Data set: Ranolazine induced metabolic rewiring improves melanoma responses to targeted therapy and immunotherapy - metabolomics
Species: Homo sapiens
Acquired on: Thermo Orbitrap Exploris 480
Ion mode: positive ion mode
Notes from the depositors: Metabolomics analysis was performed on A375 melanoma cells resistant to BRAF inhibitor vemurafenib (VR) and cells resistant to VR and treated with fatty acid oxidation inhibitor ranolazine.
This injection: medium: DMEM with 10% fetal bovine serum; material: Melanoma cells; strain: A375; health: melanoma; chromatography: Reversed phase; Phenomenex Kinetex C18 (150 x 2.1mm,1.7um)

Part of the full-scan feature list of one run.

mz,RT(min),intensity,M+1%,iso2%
299.149,1.90,1.2e5,-,-
201.112,1.90,1.0e5,-,-
288.181,1.90,8.6e4,-,-
445.277,1.90,7.3e4,-,-
321.131,1.90,7.1e4,-,-
423.295,1.90,6.5e4,-,-
170.154,1.90,5.7e4,-,-
565.367,1.91,9.9e5,34,-
114.073,1.91,7.4e5,6,12
339.141,1.91,4.6e5,16,-
334.186,1.91,1.9e5,-,-
291.196,1.91,1.5e5,-,-
158.190,1.91,1.3e5,-,-
337.162,1.91,1.3e5,-,-
291.120,1.91,1.0e5,-,-
272.149,1.91,9.9e4,-,-
125.096,1.91,8.4e4,-,-
332.207,1.91,8.2e4,-,-
223.133,1.91,7.1e4,-,-
213.185,1.91,6.9e4,-,-
351.141,1.91,6.3e4,-,-
290.269,1.91,5.9e4,-,-
244.227,1.91,8.3e5,17,-
260.222,1.91,5.1e5,-,-
229.141,1.91,4.5e5,-,-
207.159,1.91,4.0e5,-,-
267.156,1.91,1.7e5,-,-
227.164,1.91,1.6e5,-,-
209.154,1.91,1.2e5,-,-
128.107,1.91,1.2e5,-,-
140.068,1.91,1.0e5,-,-
351.178,1.91,9.9e4,-,-
217.034,1.91,8.4e4,-,-
123.081,1.91,7.9e4,-,-
286.165,1.91,7.4e4,-,-
315.180,1.91,7.2e4,-,-
225.112,1.91,6.4e4,-,-
195.102,1.91,5.5e4,-,-
146.081,1.91,5.0e4,-,-
345.227,1.92,5.3e5,20,-
226.217,1.92,1.1e5,-,-
243.122,1.92,8.4e4,-,-
346.186,1.92,6.2e4,-,-
395.168,1.92,6.1e4,-,-
383.168,1.92,5.8e4,-,-
186.149,1.92,4.2e5,-,-
274.165,1.92,2.4e5,-,-
279.120,1.92,1.6e5,-,-
199.169,1.92,1.1e5,-,-
136.076,1.92,5.3e4,-,-
414.270,1.92,4.8e4,-,-
211.133,1.93,1.8e5,-,-
208.131,1.93,1.2e5,-,-
251.125,1.93,1.0e5,-,-
395.204,1.93,9.8e4,-,-
314.269,1.93,8.2e4,-,-
379.173,1.93,6.3e4,-,-
390.212,1.93,5.5e4,-,-
235.133,1.93,5.3e4,-,-
309.227,1.93,1.0e6,17,-
331.209,1.93,7.5e5,16,-
99.014,1.93,2.4e5,-,-
326.254,1.93,2.0e5,-,-
279.156,1.93,1.4e5,-,-
371.240,1.93,1.3e5,-,-
325.162,1.93,6.9e4,-,-
315.264,1.93,6.4e4,-,-
179.064,1.93,6.3e4,-,-
202.144,1.93,6.1e4,-,-
127.112,1.93,7.2e5,6,-
297.242,1.93,1.8e5,-,-
167.107,1.93,1.7e5,-,-
89.060,1.93,1.7e5,-,-
142.123,1.93,1.4e5,-,-
195.138,1.93,1.3e5,-,-
239.164,1.93,1.2e5,-,-
359.327,1.93,1.1e5,-,-
331.248,1.93,1.0e5,-,-
313.237,1.93,9.1e4,-,-
332.170,1.93,8.9e4,-,-
246.170,1.93,8.1e4,-,-
253.144,1.93,7.8e4,-,-
180.159,1.93,7.4e4,-,-
239.089,1.93,7.1e4,-,-
348.202,1.93,6.1e4,-,-
212.165,1.94,3.1e5,-,-
107.070,1.94,2.9e5,-,-
230.175,1.94,2.7e5,-,-
302.269,1.94,1.6e5,-,-
177.127,1.94,7.9e4,-,-
193.122,1.94,7.0e4,-,-
367.209,1.94,7.8e5,19,-
257.137,1.94,1.1e5,-,-
235.154,1.94,8.7e4,-,-
369.352,1.94,6.7e4,-,-
237.110,1.94,6.0e4,-,-
528.309,1.94,5.3e4,-,-
307.152,1.94,5.2e4,-,-
327.217,1.95,4.9e5,18,-
251.162,1.95,4.1e5,-,-
211.169,1.95,4.0e5,14,-
110.520,1.95,2.4e5,-,-
349.259,1.95,2.0e5,-,-
329.193,1.95,1.7e5,-,-
283.151,1.95,1.3e5,-,-
324.238,1.95,1.3e5,-,-
381.188,1.95,1.2e5,-,-
243.159,1.95,1.0e5,-,-
111.081,1.95,8.2e4,-,-
439.230,1.95,7.3e4,-,-
141.127,1.95,6.7e4,-,-
262.165,1.95,6.2e4,-,-
193.159,1.95,1.3e5,-,-
376.233,1.95,1.1e5,-,-
401.217,1.95,1.0e5,-,-
244.154,1.95,7.3e4,-,-
233.078,1.96,2.3e5,-,-
528.180,1.96,2.2e5,-,-
279.232,1.96,8.1e4,-,-
225.149,1.96,7.8e4,-,-
155.994,1.96,7.6e4,-,-
269.175,1.96,6.3e4,-,-
762.529,1.96,5.2e4,-,-
183.078,1.96,8.1e5,-,-
149.060,1.96,1.0e5,-,-
216.196,1.97,1.8e5,-,-
413.266,1.97,1.6e5,-,-
129.127,1.97,1.4e5,-,-
201.148,1.97,1.3e5,-,-
116.524,1.97,1.3e5,-,-
237.149,1.97,1.3e5,-,-
183.138,1.97,1.2e5,-,-
143.107,1.97,1.0e5,-,-
179.107,1.97,9.9e4,-,-
268.063,1.97,7.6e4,-,-
619.361,1.97,7.6e4,-,-
207.138,1.97,5.7e4,-,-
455.168,1.97,7.5e5,30,-
335.106,1.97,5.6e5,16,-
160.043,1.97,3.0e5,-,-
176.071,1.97,1.9e5,-,-
687.216,1.97,1.8e5,41,-
400.748,1.97,1.3e5,-,-
199.181,1.97,1.2e5,-,-
130.123,1.97,6.0e4,-,-
329.280,1.98,9.8e5,18,-
316.285,1.98,9.2e5,21,-
290.269,1.98,8.7e5,17,-
496.340,1.98,6.5e5,28,-
384.296,1.98,5.3e5,18,-
450.212,1.98,5.1e5,29,-
301.285,1.98,4.7e5,18,-
265.201,1.98,4.5e5,-,-
200.164,1.98,4.1e5,-,-
318.300,1.98,4.1e5,-,-
389.251,1.98,3.5e5,-,-
367.269,1.98,3.3e5,-,-
433.186,1.98,3.0e5,-,-
287.183,1.98,2.7e5,-,-
394.242,1.98,2.2e5,36,-
725.557,1.98,2.1e5,-,-
415.233,1.98,2.0e5,-,-
227.410,1.98,1.9e5,-,-
318.191,1.98,1.6e5,-,-
450.270,1.98,1.4e5,-,-
408.258,1.98,1.3e5,-,-
502.293,1.98,1.2e5,-,-
452.314,1.98,1.1e5,-,-
408.324,1.98,1.1e5,-,-
327.180,1.98,1.1e5,-,-
222.146,1.98,1.1e5,-,-
241.144,1.98,9.2e4,-,-
371.316,1.98,8.8e4,-,-
508.376,1.98,8.2e4,-,-
736.577,1.98,7.7e4,-,-
717.563,1.98,7.6e4,-,-
158.986,1.98,6.8e4,-,-
341.196,1.98,6.6e4,-,-
224.988,1.98,5.8e4,-,-
266.173,1.98,2.9e5,-,-
480.345,1.98,2.8e5,-,-
195.993,1.98,2.3e5,-,-
207.124,1.98,1.3e5,-,-
126.972,1.98,1.0e5,-,-
239.128,1.98,9.9e4,-,-
790.558,1.98,9.4e4,-,-
241.180,1.98,7.9e4,-,-
223.169,1.98,7.3e4,-,-
141.983,1.98,5.7e4,-,-
369.264,1.98,2.6e5,-,-
414.333,1.98,2.5e5,-,-
400.265,1.98,2.4e5,28,-
362.217,1.98,2.2e5,-,-
443.241,1.98,1.9e5,-,-
367.173,1.98,1.7e5,-,-
401.245,1.98,1.5e5,-,-
181.122,1.98,1.3e5,-,-
250.619,1.98,1.1e5,-,-
207.018,1.98,8.7e4,-,-
764.559,1.98,8.5e4,-,-
719.572,1.98,8.0e4,-,-
270.243,1.98,6.8e4,-,-
165.127,1.98,6.3e4,-,-
610.184,1.98,5.3e4,-,-
422.311,1.99,9.4e5,25,-
186.222,1.99,7.2e5,-,-
171.149,1.99,4.6e5,-,-
406.748,1.99,3.9e5,-,-
151.112,1.99,2.7e5,-,-
101.071,1.99,2.6e5,-,-
334.295,1.99,2.6e5,-,-
115.050,1.99,1.3e5,-,-
87.081,1.99,1.2e5,-,-
255.159,1.99,1.2e5,-,-
87.055,1.99,9.1e4,-,-
135.081,1.99,8.9e4,-,-
75.055,1.99,8.9e4,-,-
229.144,1.99,8.7e4,-,-
742.538,1.99,8.5e4,-,-
203.091,1.99,7.4e4,-,-
751.547,1.99,6.7e4,-,-
254.248,1.99,3.3e5,-,-
399.740,1.99,1.0e5,-,-
199.132,1.99,9.5e4,-,-
357.301,1.99,8.4e4,-,-
374.217,1.99,6.4e4,-,-
393.740,2.00,3.7e5,-,-
795.573,2.00,1.2e5,-,-
418.748,2.00,1.2e5,-,-
297.168,2.00,1.1e5,-,-
301.201,2.00,8.6e4,-,-
481.348,2.00,7.7e4,-,-
343.286,2.00,9.3e5,10,-
110.522,2.00,9.2e5,-,-
399.764,2.00,4.3e5,16,-
90.008,2.00,3.0e5,-,-
407.756,2.00,2.8e5,-,-
614.405,2.00,2.7e5,42,-
407.250,2.00,2.2e5,-,-
375.144,2.00,1.7e5,-,-
702.544,2.00,1.5e5,-,-
269.102,2.00,1.5e5,-,-
167.999,2.00,1.3e5,-,-
315.178,2.00,1.2e5,-,-
420.258,2.00,1.1e5,80,-
432.258,2.00,1.1e5,-,-
405.740,2.00,1.1e5,72,-
257.175,2.00,1.0e5,-,-
413.756,2.00,9.9e4,-,-
82.953,2.00,8.2e4,-,-
738.543,2.00,6.3e4,-,-
225.196,2.00,5.8e4,-,-
744.590,2.00,5.1e4,-,-
288.290,2.01,1.9e5,-,-
352.793,2.01,1.6e5,-,-
750.544,2.01,1.3e5,-,-
431.756,2.01,1.2e5,-,-
152.995,2.01,1.0e5,-,-
163.991,2.01,1.0e5,-,-
109.524,2.01,9.1e4,-,-
296.258,2.01,9.0e4,-,-
186.131,2.01,2.2e5,-,-
248.566,2.02,3.5e5,-,-
242.011,2.02,3.2e5,-,-
228.551,2.02,2.7e5,-,-
752.384,2.02,1.5e5,-,-
388.176,2.02,1.2e6,25,-
111.044,2.02,1.1e6,-,-
107.049,2.02,1.0e6,-,-
333.088,2.02,8.0e5,30,-
89.788,2.02,7.1e5,-,-
298.274,2.02,6.9e5,18,-
82.253,2.02,6.5e5,-,-
701.560,2.02,6.4e5,-,-
406.186,2.02,6.4e5,-,-
145.050,2.02,6.4e5,-,-
105.033,2.02,5.8e5,-,-
357.134,2.02,5.6e5,-,-
923.322,2.02,5.0e5,111,-
385.111,2.02,4.9e5,58,-
564.182,2.02,4.6e5,-,-
737.393,2.02,4.5e5,84,-
441.202,2.02,4.5e5,-,-
107.048,2.02,4.1e5,-,-
417.202,2.02,4.0e5,-,-
751.882,2.02,3.9e5,63,-
420.201,2.02,3.7e5,-,-
416.207,2.02,3.7e5,-,-
83.049,2.02,3.7e5,-,-
85.029,2.02,3.4e5,-,-
771.573,2.02,2.9e5,-,-
427.186,2.02,2.9e5,-,-
217.086,2.02,2.7e5,-,-
105.034,2.02,2.7e5,-,-
567.679,2.02,2.2e5,-,-
783.356,2.02,1.9e5,-,-
155.974,2.02,1.8e5,-,-
90.039,2.02,1.7e5,-,-
392.170,2.02,1.4e5,-,-
175.075,2.02,1.4e5,-,-
544.340,2.02,1.3e5,-,-
473.228,2.02,1.2e5,-,-
249.076,2.02,1.1e6,-,-
69.033,2.02,7.5e5,-,-
81.703,2.02,7.0e5,-,-
94.044,2.02,6.8e5,-,-
656.416,2.02,6.5e5,56,-
355.118,2.02,6.4e5,-,-
418.186,2.02,5.9e5,-,-
127.039,2.02,5.9e5,-,-
731.607,2.02,4.8e5,-,-
188.092,2.02,4.1e5,-,-
836.617,2.02,3.8e5,-,-
390.191,2.02,3.8e5,-,-
464.207,2.02,3.8e5,-,-
446.217,2.02,3.7e5,-,-
249.064,2.02,3.5e5,-,-
743.253,2.02,3.3e5,129,-
690.563,2.02,3.1e5,-,-
458.254,2.02,3.0e5,-,-
280.263,2.02,2.9e5,-,-
769.593,2.02,2.7e5,-,-
82.695,2.02,2.4e5,-,-
233.081,2.02,2.3e5,-,-
771.210,2.02,2.3e5,61,-
807.187,2.02,2.1e5,-,-
97.029,2.02,2.1e5,-,-
931.455,2.02,2.1e5,-,-
99.044,2.02,2.0e5,-,-
82.751,2.02,2.0e5,-,-
87.044,2.02,1.9e5,-,-
89.787,2.02,1.9e5,-,-
742.575,2.02,1.8e5,-,-
822.600,2.02,1.7e5,-,-
342.278,2.02,1.7e5,-,-
719.577,2.02,1.7e5,-,-
258.207,2.02,1.7e5,-,-
127.087,2.02,1.6e5,-,-
268.578,2.02,1.6e5,-,-
432.202,2.02,1.4e5,-,-
197.154,2.02,1.3e5,-,-
197.001,2.02,1.2e5,-,-
523.359,2.02,1.2e5,-,-
236.556,2.03,4.8e5,-,-
442.338,2.03,4.3e5,-,-
174.530,2.03,3.4e5,-,-
764.890,2.03,3.2e5,90,-
454.071,2.03,2.0e5,-,-
500.077,2.03,1.5e5,-,-
944.966,2.03,1.4e5,-,-
230.248,2.03,8.8e5,-,-
729.591,2.03,4.7e5,58,-
678.507,2.03,4.5e5,-,-
214.180,2.03,3.6e5,-,-
564.683,2.03,3.6e5,-,-
184.073,2.03,1.3e5,-,-
163.133,2.03,9.2e4,-,-
754.536,2.04,7.0e5,-,-
443.217,2.04,4.8e5,-,-
445.233,2.04,4.5e5,-,-
397.324,2.04,3.8e5,-,-
644.416,2.04,3.0e5,-,-
340.269,2.04,3.0e5,-,-
286.274,2.04,2.9e5,-,-
388.106,2.04,2.9e5,-,-
377.162,2.04,2.5e5,-,-
692.523,2.04,2.5e5,-,-
495.098,2.04,2.5e5,-,-
158.096,2.04,2.4e5,-,-
250.062,2.04,2.0e5,-,-
837.620,2.04,2.0e5,-,-
283.191,2.04,1.6e5,-,-
362.225,2.04,1.4e5,-,-
407.189,2.04,1.4e5,-,-
280.067,2.04,1.4e5,-,-
323.243,2.04,1.0e5,-,-
711.372,2.04,7.4e5,48,-
207.038,2.04,6.7e5,-,-
227.410,2.04,6.0e5,-,-
657.252,2.04,5.0e5,-,-
459.074,2.04,4.4e5,27,-
702.563,2.04,3.0e5,-,-
195.138,2.04,2.2e5,-,-
203.081,2.04,1.9e5,-,-
558.322,2.04,1.8e5,-,-
742.539,2.04,1.3e5,-,-
313.237,2.05,1.1e6,20,-
353.230,2.05,1.1e6,15,-
780.553,2.05,8.5e5,51,-
203.091,2.05,7.0e5,-,-
387.274,2.05,6.3e5,26,-
157.050,2.05,6.0e5,-,-
294.155,2.05,5.7e5,-,-
482.324,2.05,4.6e5,-,-
522.356,2.05,3.3e5,-,-
796.586,2.05,3.0e5,59,-
716.560,2.05,3.0e5,-,-
213.601,2.05,2.1e5,-,-
728.521,2.05,1.9e5,67,-
690.544,2.05,1.9e5,-,-
